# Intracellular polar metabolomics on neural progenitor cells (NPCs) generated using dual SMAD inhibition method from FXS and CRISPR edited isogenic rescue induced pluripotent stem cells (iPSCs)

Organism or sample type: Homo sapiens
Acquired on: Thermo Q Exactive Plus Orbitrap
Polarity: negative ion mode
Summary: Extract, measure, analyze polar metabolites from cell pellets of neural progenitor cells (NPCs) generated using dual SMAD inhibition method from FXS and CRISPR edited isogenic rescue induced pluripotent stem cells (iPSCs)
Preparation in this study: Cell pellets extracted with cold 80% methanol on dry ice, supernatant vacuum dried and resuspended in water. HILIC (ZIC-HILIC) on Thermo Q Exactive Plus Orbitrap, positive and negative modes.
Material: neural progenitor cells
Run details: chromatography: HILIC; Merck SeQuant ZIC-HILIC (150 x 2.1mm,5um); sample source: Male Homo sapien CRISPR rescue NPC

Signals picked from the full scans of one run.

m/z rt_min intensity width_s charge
226.048 7.98 1.1e5 10 -
428.215 7.98 9.6e4 10 1
383.065 7.98 9.3e4 10 -
310.126 7.99 2.9e5 8 -
268.104 7.99 1.2e5 7 -
192.087 8.01 9.1e5 14 1
366.109 8.01 5.5e5 10 -
169.097 8.01 3.0e5 18 -
282.066 8.01 2.5e5 12 1
114.026 8.01 2.2e5 37 -
152.995 8.01 1.7e5 10 -
353.073 8.01 1.6e5 10 1
120.995 8.01 1.5e5 17 -
148.990 8.01 1.5e5 13 -
118.979 8.01 1.5e5 14 -
265.148 8.01 1.4e5 24 -
221.012 8.01 1.3e5 9 -
238.127 8.01 1.1e5 21 -
298.990 8.01 1.1e5 12 -
146.024 8.01 1.1e5 11 -
304.028 8.01 9.6e4 9 -
154.050 8.01 9.5e4 7 -
361.007 8.01 4.1e5 9 1
311.169 8.01 3.7e5 18 -
239.140 8.01 1.8e5 24 -
360.011 8.01 9.8e4 10 -
417.188 8.01 8.6e4 14 1
237.091 8.03 4.3e5 17 -
123.901 8.03 2.6e5 31 -
382.551 8.03 1.8e5 9 -
116.927 8.03 1.3e5 16 -
192.022 8.03 1.3e5 37 -
359.120 8.03 9.9e4 11 -
547.169 8.03 8.3e4 9 1
379.069 8.03 1.5e5 25 1
83.012 8.05 6.9e5 36 -
173.045 8.05 3.5e5 14 -
254.015 8.05 2.1e5 13 -
216.051 8.05 1.9e5 11 -
234.008 8.05 1.5e5 10 -
124.987 8.05 1.5e5 56 -
347.026 8.05 1.5e5 14 1
139.006 8.05 1.4e5 16 -
281.978 8.05 1.0e5 7 -
86.031 8.05 9.5e4 21 -
125.899 8.05 8.7e4 6 -
250.039 8.05 8.1e4 9 -
397.004 8.06 1.2e5 7 1
319.027 8.08 6.0e5 7 1
202.072 8.08 4.6e5 16 -
231.098 8.08 3.4e5 13 -
156.066 8.08 2.6e5 13 -
95.012 8.08 2.6e5 26 -
94.982 8.08 1.8e5 8 -
288.076 8.08 1.6e5 7 -
144.029 8.08 1.4e5 8 -
96.044 8.08 1.4e5 23 -
135.011 8.08 1.0e5 20 -
112.076 8.08 9.4e4 7 -
203.056 8.08 9.2e4 6 -
457.168 8.08 8.8e4 9 -
337.089 8.08 1.8e5 8 1
367.082 8.08 9.0e4 9 -
91.029 8.10 7.1e5 6 -
200.056 8.10 3.5e5 14 -
72.992 8.10 2.3e5 34 -
177.077 8.10 2.0e5 4 -
127.039 8.10 2.0e5 67 -
134.071 8.10 1.2e5 7 -
242.991 8.10 1.1e5 7 -
424.033 8.10 9.1e4 11 -
169.050 8.10 8.3e4 6 -
313.113 8.10 4.5e5 7 1
319.078 8.10 3.9e5 8 1
363.074 8.12 7.0e5 7 1
96.984 8.12 2.7e5 68 -
470.061 8.12 2.5e5 11 1
362.078 8.12 1.9e5 6 -
282.029 8.12 1.8e5 4 -
459.170 8.12 1.1e5 10 1
241.012 8.12 9.3e4 13 -
145.004 8.12 8.4e4 7 -
352.089 8.13 1.8e5 7 -
73.028 8.15 6.6e5 6 -
175.097 8.15 5.4e5 8 -
174.998 8.15 3.1e5 7 -
257.078 8.15 2.3e5 17 1
101.059 8.15 1.9e5 65 -
123.044 8.15 1.9e5 38 -
102.026 8.15 1.4e5 24 -
276.064 8.15 1.0e5 9 -
165.018 8.17 9.9e5 13 -
121.028 8.17 5.8e5 20 -
78.965 8.17 4.6e5 64 -
145.066 8.17 4.3e5 7 -
130.086 8.17 3.9e5 135 -
209.030 8.17 2.2e5 38 -
300.040 8.17 1.5e5 17 -
522.088 8.17 1.1e5 8 1
167.043 8.19 6.1e5 17 -
